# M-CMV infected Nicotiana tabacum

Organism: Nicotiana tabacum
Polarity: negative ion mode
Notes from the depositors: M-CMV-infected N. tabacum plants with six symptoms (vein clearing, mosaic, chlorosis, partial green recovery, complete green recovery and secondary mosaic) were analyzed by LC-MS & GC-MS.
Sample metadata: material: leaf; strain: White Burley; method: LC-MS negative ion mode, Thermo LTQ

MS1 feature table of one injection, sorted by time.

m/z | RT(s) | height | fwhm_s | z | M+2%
272.7 | 181 | 7.2e2 | 3 | - | -
887.4 | 181 | 1.5e3 | 2 | 1 | 20
220.2 | 181 | 7.9e2 | 4 | - | -
177.0 | 182 | 4.5e3 | 7 | - | -
340.9 | 182 | 2.4e3 | 2 | 1 | -
224.1 | 182 | 1.7e3 | 3 | - | -
375.3 | 182 | 1.4e3 | 4 | - | -
449.1 | 182 | 3.1e3 | 3 | - | -
413.3 | 182 | 2.8e3 | 2 | - | -
477.3 | 182 | 2.3e3 | 2 | 1 | -
241.2 | 182 | 1.8e3 | 12 | - | -
397.2 | 182 | 1.7e3 | 3 | 1 | -
222.1 | 182 | 1.2e3 | 2 | - | -
376.3 | 182 | 9.9e2 | 2 | - | -
411.3 | 182 | 9.7e2 | 5 | - | -
287.2 | 182 | 9.4e2 | 4 | - | -
370.2 | 182 | 8.3e2 | 2 | - | -
377.1 | 182 | 7.1e2 | 5 | - | -
871.4 | 183 | 2.7e3 | 2 | 1 | -
215.2 | 183 | 2.3e3 | 3 | - | -
372.4 | 183 | 9.1e2 | 3 | - | -
216.3 | 183 | 8.5e2 | 4 | - | -
536.7 | 183 | 7.0e2 | 2 | - | -
357.2 | 183 | 3.0e3 | 2 | 1 | 26
250.8 | 183 | 2.9e3 | 4 | - | -
253.0 | 183 | 1.8e3 | 5 | - | -
259.0 | 183 | 7.1e2 | 3 | - | -
681.0 | 184 | 4.1e3 | 2 | - | -
836.4 | 184 | 2.2e3 | 1 | 1 | -
160.2 | 184 | 1.5e3 | 5 | - | -
204.2 | 184 | 7.9e2 | 12 | - | -
206.3 | 184 | 1.2e3 | 5 | - | -
666.4 | 184 | 8.3e2 | 5 | - | -
248.1 | 184 | 7.7e2 | 2 | - | -
742.4 | 184 | 7.0e2 | 6 | - | -
551.3 | 185 | 3.6e3 | 2 | 1 | 10
350.4 | 185 | 1.6e3 | 5 | - | -
667.2 | 185 | 1.4e3 | 2 | 1 | -
507.3 | 185 | 9.6e2 | 4 | - | -
670.3 | 185 | 4.1e3 | 2 | 1 | 12
421.2 | 185 | 2.3e3 | 2 | 1 | -
423.3 | 185 | 1.3e3 | 2 | 1 | -
317.5 | 185 | 1.2e3 | 4 | - | -
738.4 | 185 | 9.5e2 | 8 | - | -
407.2 | 185 | 9.2e2 | 4 | - | -
258.6 | 185 | 9.1e2 | 12 | - | -
445.2 | 186 | 3.0e3 | 2 | 1 | -
708.4 | 186 | 1.7e3 | 2 | 1 | -
342.9 | 186 | 1.3e3 | 3 | - | -
748.1 | 186 | 1.2e3 | 2 | 1 | -
711.3 | 186 | 9.9e2 | 4 | 1 | -
740.2 | 186 | 9.4e2 | 2 | 1 | -
263.1 | 186 | 9.2e2 | 7 | - | -
765.7 | 186 | 7.1e2 | 4 | - | -
350.8 | 186 | 4.1e3 | 2 | - | -
724.3 | 186 | 4.0e3 | 2 | 1 | 30
725.3 | 186 | 2.6e3 | 2 | 1 | -
349.2 | 186 | 1.0e3 | 3 | - | -
415.2 | 186 | 9.8e2 | 5 | - | -
761.7 | 186 | 8.2e2 | 6 | - | -
681.2 | 186 | 7.7e2 | 2 | - | -
730.4 | 187 | 2.1e3 | 2 | 1 | -
222.2 | 187 | 1.1e3 | 5 | - | -
645.2 | 187 | 1.0e3 | 2 | - | -
345.0 | 187 | 7.0e2 | 2 | - | -
329.2 | 187 | 2.5e3 | 2 | 1 | -
683.1 | 187 | 1.5e3 | 2 | - | -
405.4 | 187 | 1.4e3 | 5 | - | -
279.3 | 187 | 1.0e3 | 13 | - | -
261.2 | 187 | 1.0e3 | 6 | - | -
319.6 | 187 | 9.8e2 | 5 | - | -
188.2 | 187 | 8.0e2 | 5 | - | -
508.5 | 187 | 7.0e2 | 4 | - | -
480.6 | 188 | 1.1e3 | 4 | - | -
819.1 | 188 | 1.0e3 | 4 | - | -
505.4 | 188 | 9.1e2 | 4 | - | -
470.6 | 188 | 9.0e2 | 3 | - | -
483.4 | 188 | 7.0e2 | 4 | - | -
386.6 | 188 | 4.5e3 | 2 | - | -
448.5 | 188 | 3.5e3 | 3 | - | -
481.3 | 188 | 3.3e3 | 5 | - | -
409.3 | 188 | 2.1e3 | 2 | - | -
471.2 | 188 | 1.8e3 | 2 | - | -
775.2 | 188 | 1.6e3 | 3 | - | -
450.2 | 188 | 1.5e3 | 3 | - | -
766.8 | 188 | 1.1e3 | 2 | - | -
447.3 | 188 | 1.1e3 | 2 | - | -
451.1 | 188 | 9.0e2 | 4 | - | -
564.3 | 188 | 7.1e2 | 9 | - | -
430.3 | 189 | 5.4e3 | 3 | - | -
566.7 | 189 | 3.3e3 | 2 | 1 | -
869.4 | 189 | 2.3e3 | 2 | 1 | -
479.3 | 189 | 2.1e3 | 2 | - | -
853.4 | 189 | 1.7e3 | 2 | 1 | -
643.2 | 189 | 1.3e3 | 2 | 1 | -
383.2 | 189 | 8.0e2 | 4 | - | -
467.4 | 189 | 7.6e2 | 4 | - | -
940.7 | 189 | 7.5e2 | 5 | - | -
225.1 | 189 | 3.2e3 | 4 | - | -
207.0 | 189 | 2.5e3 | 6 | - | -
